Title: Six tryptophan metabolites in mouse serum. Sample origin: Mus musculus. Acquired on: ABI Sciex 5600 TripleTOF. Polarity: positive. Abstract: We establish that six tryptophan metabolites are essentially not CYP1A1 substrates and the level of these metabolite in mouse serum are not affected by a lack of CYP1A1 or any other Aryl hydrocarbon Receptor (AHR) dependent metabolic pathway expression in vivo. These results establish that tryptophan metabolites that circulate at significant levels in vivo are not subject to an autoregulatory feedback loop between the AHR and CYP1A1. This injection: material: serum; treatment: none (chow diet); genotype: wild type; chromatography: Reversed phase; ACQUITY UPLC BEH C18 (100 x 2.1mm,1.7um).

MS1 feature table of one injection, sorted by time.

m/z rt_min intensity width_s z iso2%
864.563 16.71 7.0e2 36 - -
421.751 16.71 6.5e2 47 - -
532.353 16.71 6.4e2 23 - -
575.408 16.71 5.7e2 16 - -
818.505 16.71 4.0e2 13 - -
686.436 16.75 1.0e3 60 1 -
411.769 16.75 1.0e3 65 - -
599.500 16.75 9.9e2 41 - -
835.656 16.75 9.7e2 23 - -
842.573 16.75 9.6e2 13 - -
849.649 16.75 7.2e2 57 - -
757.162 16.75 5.8e2 26 - -
798.031 16.75 5.6e2 28 - -
800.573 16.79 1.2e3 44 - -
706.460 16.79 1.2e3 16 - -
853.547 16.79 1.1e3 47 - -
802.590 16.79 1.1e3 62 - -
839.625 16.79 1.0e3 10 - -
822.593 16.79 8.6e2 31 - -
531.384 16.79 8.3e2 16 - -
857.571 16.79 6.3e2 28 - -
844.585 16.79 4.4e2 21 - -
812.603 16.84 1.2e3 54 - -
772.570 16.84 1.2e3 52 - -
788.547 16.84 1.2e3 21 - -
394.350 16.84 7.5e2 18 - -
743.535 16.84 6.2e2 31 - -
423.768 16.84 5.7e2 91 - -
838.548 16.84 5.5e2 41 - -
769.554 16.84 5.1e2 36 - -
407.847 16.84 4.1e2 21 - -
749.529 16.88 1.2e3 47 - -
716.516 16.88 1.2e3 41 - -
732.604 16.88 1.1e3 36 - -
482.403 16.88 1.1e3 26 - -
353.297 16.88 7.4e2 44 - -
806.021 16.88 6.9e2 18 - -
422.760 16.88 6.7e2 62 - -
421.351 16.88 6.7e2 16 - -
422.382 16.88 6.6e2 16 - -
737.550 16.88 5.3e2 16 - -
816.698 16.88 5.1e2 23 - -
738.555 16.88 5.1e2 28 - -
717.585 16.92 1.1e3 52 - -
122.096 16.92 9.3e2 225 - -
905.477 16.92 9.3e2 18 - -
801.543 16.92 7.1e2 44 - -
800.518 16.92 3.5e2 41 - -
893.930 16.92 3.2e2 23 - -
69.993 16.92 3.1e2 88 - -
622.404 16.97 1.2e3 13 - -
438.377 16.97 1.0e3 18 1 -
341.304 16.97 1.0e3 16 - -
798.561 16.97 1.0e3 52 - -
780.082 16.97 9.7e2 26 - -
805.621 16.97 8.5e2 23 - -
826.596 16.97 8.3e2 18 - -
904.471 16.97 7.6e2 44 - -
827.590 16.97 7.2e2 47 - -
403.315 16.97 5.6e2 60 - -
367.333 16.97 5.2e2 36 - -
676.451 17.01 1.2e3 10 - -
773.543 17.01 1.0e3 18 - -
906.564 17.01 8.7e2 31 - -
411.765 17.01 8.7e2 28 - -
772.605 17.01 6.2e2 10 - -
800.538 17.01 5.9e2 26 - -
857.580 17.01 5.5e2 21 - -
143.958 17.01 3.3e2 13 - -
817.577 17.05 1.1e3 21 - -
845.521 17.05 9.7e2 13 - -
83.996 17.05 8.5e2 129 - -
801.591 17.05 7.6e2 13 - -
812.596 17.10 1.2e3 36 - -
385.335 17.10 6.2e2 13 - -
782.076 17.10 5.8e2 16 - -
836.534 17.10 5.3e2 16 - -
797.764 17.10 5.2e2 34 - -
493.385 17.10 3.1e2 16 - -
773.554 17.14 1.3e3 16 - -
805.614 17.14 1.1e3 75 - -
850.575 17.14 1.0e3 106 1 -
815.558 17.14 7.2e2 73 - -
873.558 17.14 7.0e2 13 - -
776.575 17.14 6.2e2 23 - -
293.227 17.14 5.8e2 10 - -
824.646 17.14 4.4e2 65 - -
824.548 17.18 1.3e3 13 - -
826.583 17.18 1.1e3 13 - -
768.543 17.18 9.2e2 18 - -
739.510 17.18 9.0e2 23 - -
717.523 17.18 8.9e2 28 - -
906.486 17.18 5.2e2 26 - -
617.509 17.18 5.1e2 36 - -
875.575 17.18 4.9e2 44 - -
502.328 17.18 4.6e2 31 - -
804.050 17.18 3.7e2 23 - -
108.080 17.18 3.1e2 65 - -
827.542 17.22 9.5e2 21 - -
355.068 17.22 8.4e2 23 - -
